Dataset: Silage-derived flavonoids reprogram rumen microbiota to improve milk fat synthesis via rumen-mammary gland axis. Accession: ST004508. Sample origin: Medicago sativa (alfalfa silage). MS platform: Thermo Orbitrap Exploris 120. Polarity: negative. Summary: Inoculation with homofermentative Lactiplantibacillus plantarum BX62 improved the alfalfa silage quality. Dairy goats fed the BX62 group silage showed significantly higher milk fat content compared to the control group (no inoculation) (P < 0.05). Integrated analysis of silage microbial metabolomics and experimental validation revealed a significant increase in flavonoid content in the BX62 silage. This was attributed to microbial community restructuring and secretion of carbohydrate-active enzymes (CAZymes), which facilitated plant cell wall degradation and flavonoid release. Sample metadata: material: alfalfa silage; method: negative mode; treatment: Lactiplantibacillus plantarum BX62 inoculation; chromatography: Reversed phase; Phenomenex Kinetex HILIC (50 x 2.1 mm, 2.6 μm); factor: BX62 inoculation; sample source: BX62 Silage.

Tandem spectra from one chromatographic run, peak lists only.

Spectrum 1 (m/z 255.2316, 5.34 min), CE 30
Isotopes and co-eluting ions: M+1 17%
above 40% of base peak: 255.2316
below 10%: 211.2059

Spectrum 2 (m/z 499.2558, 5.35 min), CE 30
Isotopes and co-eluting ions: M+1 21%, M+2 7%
above 40% of base peak: 499.2558
below 10%: 96.9597 271.2271

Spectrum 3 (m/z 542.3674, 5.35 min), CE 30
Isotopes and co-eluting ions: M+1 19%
above 40% of base peak: 271.2264
10-40%: 225.2213

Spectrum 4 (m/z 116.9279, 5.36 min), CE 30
above 40% of base peak: 116.9280
below 10%: 73.0293 99.9254

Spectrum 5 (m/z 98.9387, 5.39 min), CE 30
above 40% of base peak: 98.9388
below 10%: 55.0188 71.0137

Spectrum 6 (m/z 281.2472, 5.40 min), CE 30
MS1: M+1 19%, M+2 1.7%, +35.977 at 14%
above 40% of base peak: 281.2472
below 10%: 80.9649

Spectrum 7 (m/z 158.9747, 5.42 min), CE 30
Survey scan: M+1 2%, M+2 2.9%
above 40% of base peak: 100.9332
below 10%: 101.9333 158.9750

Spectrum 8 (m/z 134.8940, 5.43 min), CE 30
above 40% of base peak: 134.8941
below 10%: 99.9254

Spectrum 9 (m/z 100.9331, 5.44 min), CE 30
above 40% of base peak: 100.9332
below 10%: 99.9255

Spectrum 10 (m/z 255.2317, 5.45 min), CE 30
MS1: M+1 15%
above 40% of base peak: 255.2318
below 10%: 255.0860 255.1625 255.2863 255.3028

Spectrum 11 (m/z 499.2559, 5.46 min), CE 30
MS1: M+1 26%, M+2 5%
above 40% of base peak: 499.2556
below 10%: 61.9881 96.9596

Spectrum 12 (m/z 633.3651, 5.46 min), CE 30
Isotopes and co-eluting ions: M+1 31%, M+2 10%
above 40% of base peak: 96.9597 633.3648
10-40%: 495.2251
below 10%: 255.2319 496.2274
